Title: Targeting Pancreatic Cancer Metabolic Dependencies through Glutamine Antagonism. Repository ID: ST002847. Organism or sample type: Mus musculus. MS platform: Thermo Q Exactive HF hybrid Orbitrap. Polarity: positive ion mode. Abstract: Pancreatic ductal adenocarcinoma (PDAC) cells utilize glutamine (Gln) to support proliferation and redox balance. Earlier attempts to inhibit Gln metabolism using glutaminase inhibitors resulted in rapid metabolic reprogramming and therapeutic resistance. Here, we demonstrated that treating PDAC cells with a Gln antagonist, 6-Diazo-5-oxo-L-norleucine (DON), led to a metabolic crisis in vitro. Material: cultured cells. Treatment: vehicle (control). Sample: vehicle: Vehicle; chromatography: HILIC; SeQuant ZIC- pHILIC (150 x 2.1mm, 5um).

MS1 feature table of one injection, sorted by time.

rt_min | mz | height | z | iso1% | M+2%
2.44 | 422.3827 | 1.5e5 | - | - | -
2.44 | 728.5209 | 1.5e5 | 1 | 48 | -
2.44 | 354.3355 | 1.4e5 | - | - | -
2.44 | 766.5938 | 1.4e5 | 1 | 51 | -
2.44 | 407.2784 | 1.3e5 | - | - | -
2.44 | 681.4820 | 1.2e5 | - | - | -
2.44 | 793.6135 | 1.2e5 | - | - | -
2.44 | 801.6183 | 1.2e5 | - | - | -
2.44 | 78.0506 | 1.0e5 | - | - | -
2.44 | 740.5208 | 9.8e4 | - | - | -
2.44 | 731.5755 | 9.6e4 | - | - | -
2.44 | 843.6639 | 9.5e4 | - | - | -
2.44 | 379.3198 | 9.1e4 | - | - | -
2.44 | 767.5759 | 8.5e4 | - | - | -
2.44 | 800.5780 | 8.1e4 | - | - | -
2.44 | 368.3879 | 7.4e4 | - | - | -
2.44 | 438.3783 | 7.0e4 | - | - | -
2.44 | 340.3568 | 6.7e4 | - | - | -
2.44 | 776.5556 | 4.2e4 | - | - | -
2.48 | 766.5355 | 2.1e5 | 1 | 58 | -
2.48 | 487.9608 | 1.7e5 | - | - | -
2.48 | 726.5423 | 1.5e5 | - | - | -
2.48 | 360.3463 | 1.4e5 | - | - | -
2.48 | 840.6462 | 1.3e5 | - | - | -
2.48 | 383.3300 | 1.2e5 | - | - | -
2.48 | 482.4036 | 9.1e4 | - | - | -
2.48 | 798.5980 | 8.8e4 | - | - | -
2.48 | 398.3253 | 8.1e4 | - | - | -
2.48 | 345.3356 | 7.3e4 | - | - | -
2.48 | 756.5880 | 6.9e4 | - | - | -
2.48 | 584.5234 | 6.6e4 | - | - | -
2.48 | 121.9944 | 6.4e4 | - | - | -
2.48 | 488.1408 | 5.3e4 | - | - | -
2.48 | 388.3409 | 4.8e4 | - | - | -
2.51 | 745.5569 | 2.2e5 | - | - | -
2.51 | 361.3300 | 1.7e5 | - | - | -
2.51 | 439.3381 | 1.7e5 | - | - | -
2.51 | 606.4474 | 1.2e5 | - | - | -
2.51 | 122.0000 | 9.3e4 | - | - | -
2.51 | 121.9961 | 8.4e4 | - | - | -
2.51 | 336.3100 | 8.2e4 | - | - | -
2.51 | 610.5392 | 7.5e4 | - | - | -
2.51 | 700.5259 | 6.2e4 | - | - | -
2.51 | 121.9839 | 5.2e4 | - | - | -
2.54 | 680.4783 | 1.9e5 | - | - | -
2.54 | 379.2835 | 1.4e5 | - | - | -
2.54 | 465.3779 | 9.4e4 | - | - | -
2.54 | 350.3256 | 9.0e4 | - | - | -
2.54 | 378.3568 | 7.3e4 | - | - | -
2.54 | 665.4577 | 5.2e4 | - | - | -
2.57 | 377.3252 | 1.5e5 | - | - | -
2.57 | 357.2990 | 1.5e5 | - | - | -
2.57 | 78.0959 | 1.0e5 | - | - | -
2.57 | 441.3538 | 9.8e4 | - | - | -
2.57 | 414.3262 | 9.7e4 | - | - | -
2.57 | 728.5569 | 9.6e4 | - | - | -
2.57 | 265.2520 | 8.5e4 | - | - | -
2.60 | 121.9666 | 2.0e5 | - | - | -
2.60 | 752.5576 | 1.9e5 | - | - | -
2.60 | 341.3042 | 1.8e5 | - | - | -
2.60 | 78.0738 | 1.8e5 | - | - | -
2.60 | 394.3519 | 1.7e5 | - | - | -
2.60 | 307.1896 | 1.5e5 | - | - | -
2.60 | 363.2885 | 8.6e4 | - | - | -
2.60 | 311.3130 | 7.8e4 | - | - | -
2.60 | 329.2679 | 6.6e4 | - | - | -
2.60 | 487.7857 | 5.9e4 | - | - | -
2.60 | 275.2574 | 5.9e4 | - | - | -
2.60 | 608.4634 | 5.9e4 | - | - | -
2.60 | 703.5444 | 5.4e4 | - | - | -
2.64 | 294.2058 | 1.8e5 | - | - | -
2.64 | 292.1028 | 1.2e5 | - | - | -
2.64 | 373.3304 | 8.4e4 | - | - | -
2.64 | 263.2365 | 7.9e4 | - | - | -
2.64 | 403.3406 | 6.6e4 | - | - | -
2.64 | 359.3145 | 5.7e4 | - | - | -
2.66 | 228.2319 | 1.6e5 | - | - | -
2.66 | 299.2573 | 1.4e5 | - | - | -
2.66 | 500.3780 | 1.4e5 | - | - | -
2.66 | 352.3049 | 1.1e5 | - | - | -
2.66 | 333.2991 | 1.1e5 | - | - | -
2.66 | 305.2467 | 9.5e4 | - | - | -
2.66 | 78.0788 | 9.2e4 | - | - | -
2.66 | 281.2470 | 7.9e4 | - | - | -
2.66 | 285.2419 | 5.8e4 | - | - | -
2.70 | 442.3364 | 2.3e5 | - | - | -
2.70 | 221.1170 | 1.9e5 | - | - | -
2.70 | 279.2313 | 1.5e5 | - | - | -
2.70 | 278.2473 | 1.4e5 | - | - | -
2.70 | 303.2311 | 1.3e5 | - | - | -
2.70 | 410.3737 | 1.3e5 | - | - | -
2.70 | 702.5411 | 1.3e5 | - | - | -
2.70 | 91.0547 | 1.3e5 | - | - | -
2.70 | 291.2523 | 1.2e5 | - | - | -
2.70 | 161.0959 | 1.2e5 | - | - | -
2.70 | 387.1921 | 1.1e5 | - | - | -
2.70 | 578.4168 | 9.3e4 | - | - | -
2.70 | 335.2783 | 9.1e4 | - | - | -
2.70 | 296.2578 | 8.2e4 | - | - | -
2.70 | 203.1064 | 7.7e4 | - | - | -
